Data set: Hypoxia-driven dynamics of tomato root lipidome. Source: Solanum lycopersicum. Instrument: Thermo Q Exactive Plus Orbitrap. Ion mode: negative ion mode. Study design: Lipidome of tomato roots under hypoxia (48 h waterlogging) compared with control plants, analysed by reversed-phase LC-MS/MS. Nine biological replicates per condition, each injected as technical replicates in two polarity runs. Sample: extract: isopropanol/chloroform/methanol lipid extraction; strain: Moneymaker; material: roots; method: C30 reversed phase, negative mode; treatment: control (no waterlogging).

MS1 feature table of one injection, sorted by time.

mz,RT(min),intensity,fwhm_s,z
132.9221,39.63,3.3e6,3,-
132.9221,39.71,3.3e6,6,-
132.9221,39.77,3.4e6,10,-
142.9278,39.77,5.7e5,15,-
113.9248,39.77,4.9e5,9,-
142.9277,39.86,4.8e5,8,-
142.9277,39.99,5.0e5,2,-
113.9248,39.99,4.6e5,9,-
132.9221,39.99,3.1e6,5,-
113.9248,40.04,4.6e5,6,-
116.9196,40.05,1.0e6,3,-
132.9221,40.07,3.3e6,5,-
142.9277,40.07,5.1e5,6,-
113.9248,40.12,4.9e5,9,-
100.9321,40.22,2.1e6,45,-
100.9321,40.31,2.3e6,5,-
117.9349,40.32,5.0e5,8,-
113.9248,40.40,6.2e5,2,-
100.9321,40.42,2.5e6,3,-
117.9349,40.42,5.7e5,8,-
100.9321,40.48,2.9e6,5,-
117.9349,40.58,5.5e5,5,-
116.9195,40.59,1.6e6,35,-
134.8933,40.59,5.1e5,7,-
142.9278,40.63,7.3e5,3,-
100.9321,40.68,3.0e6,6,-
113.9248,40.68,6.8e5,6,-
117.9349,40.68,5.4e5,5,-
134.8933,40.68,4.9e5,8,-
132.9221,40.70,4.8e6,42,-
142.9277,40.70,7.6e5,4,-
117.9272,40.71,8.6e5,83,-
117.9349,40.75,6.3e5,4,-
117.9349,40.80,6.4e5,8,-
113.9248,40.87,7.1e5,9,-
